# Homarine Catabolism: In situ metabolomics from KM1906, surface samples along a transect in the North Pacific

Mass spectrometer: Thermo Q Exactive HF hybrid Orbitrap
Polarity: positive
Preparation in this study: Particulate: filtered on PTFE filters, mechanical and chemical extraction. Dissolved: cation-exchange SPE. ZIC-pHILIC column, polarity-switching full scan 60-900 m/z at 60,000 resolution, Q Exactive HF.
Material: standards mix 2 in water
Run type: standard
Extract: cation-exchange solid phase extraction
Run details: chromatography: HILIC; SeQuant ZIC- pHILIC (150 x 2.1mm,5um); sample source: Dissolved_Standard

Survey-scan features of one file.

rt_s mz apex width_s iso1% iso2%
422 131.118 7.4e4 38 - -
422 362.031 7.3e4 28 - -
422 101.071 6.6e4 54 - -
422 114.057 6.3e4 19 - -
422 150.006 6.0e4 20 - -
422 338.160 5.9e4 11 - -
422 111.989 5.7e4 8 - -
422 120.066 3.3e4 19 - -
422 237.109 3.2e4 14 - -
423 89.108 1.1e5 17 - -
423 135.036 5.9e4 21 - -
423 125.090 5.4e4 163 - -
423 329.280 5.2e4 48 - -
423 239.113 4.1e4 15 - -
424 400.887 7.8e4 24 - -
424 126.998 6.4e4 5 - -
424 173.011 5.8e4 17 - -
424 424.263 5.3e4 83 - -
424 396.916 4.7e4 48 - -
424 235.080 4.7e4 18 - -
424 135.067 4.2e4 21 - -
425 224.091 1.4e5 20 - -
425 136.051 4.6e4 5 - -
425 158.081 4.1e4 57 - -
425 407.089 4.0e4 5 - -
426 141.113 1.3e5 103 - -
426 165.013 6.2e4 45 - -
426 75.056 5.3e4 48 - -
426 118.123 4.2e4 7 - -
426 107.061 2.9e4 7 - -
427 85.048 9.8e4 43 - -
427 111.743 6.2e4 21 - -
427 146.081 6.0e4 44 - -
427 112.359 5.3e4 8 - -
427 355.368 4.0e4 35 - -
427 106.053 3.9e4 9 - -
427 146.019 3.6e4 8 - -
427 340.268 3.4e4 58 - -
427 82.066 3.2e4 26 - -
427 98.985 3.1e4 41 - -
428 175.059 8.8e4 26 - -
428 91.030 6.3e4 41 - -
428 119.991 6.0e4 6 - -
428 163.075 5.8e4 9 - -
428 248.164 4.3e4 9 - -
429 60.058 2.3e4 8 - -
430 208.935 3.5e4 8 - -
430 204.123 3.3e4 7 - -
430 290.009 2.7e4 11 - -
431 449.385 4.9e4 25 - -
431 131.090 4.6e4 11 - -
431 353.936 4.5e4 38 - -
432 256.165 3.3e4 69 - -
433 384.358 2.8e4 11 - -
433 136.051 2.7e4 6 - -
434 100.937 7.3e4 10 - -
434 358.201 3.2e4 18 - -
434 416.052 2.1e4 6 - -
435 107.071 3.4e4 32 - -
435 278.212 2.4e4 9 - -
437 223.039 4.9e4 8 - -
437 193.002 4.8e4 60 - -
437 182.012 4.3e4 22 - -
437 441.103 3.4e4 6 - -
437 362.984 2.5e4 7 - -
437 101.060 2.4e4 6 - -
437 179.628 4.4e4 24 - -
437 183.161 2.9e4 6 - -
438 172.097 3.3e4 20 - -
438 199.169 3.0e4 25 - -
439 136.994 4.8e4 19 - -
439 498.038 4.0e4 18 - -
439 90.916 3.6e4 18 - -
439 219.047 3.2e4 6 - -
439 148.039 2.9e4 45 - -
439 120.056 2.7e4 29 - -
439 135.102 2.7e4 66 - -
439 107.061 2.6e4 19 - -
439 190.126 2.4e4 9 - -
440 112.087 3.4e4 23 - -
440 148.958 3.3e4 13 - -
441 277.199 1.5e5 329 - -
441 119.992 1.3e5 19 - -
441 89.108 1.2e5 133 - -
441 168.985 7.4e4 56 - -
441 415.050 7.3e4 19 - -
441 115.948 6.2e4 19 - -
441 86.097 4.9e4 17 - -
441 103.087 4.1e4 37 - -
441 585.112 3.6e4 16 - -
441 145.994 3.3e4 11 - -
441 147.080 3.2e4 57 - -
441 208.127 3.0e4 23 - -
441 563.130 2.9e4 22 - -
441 84.056 2.7e4 33 - -
441 195.122 2.4e4 45 - -
441 141.963 2.2e4 13 - -
441 146.019 2.2e4 8 - -
441 97.051 2.1e4 15 - -
442 352.042 9.6e4 18 - -
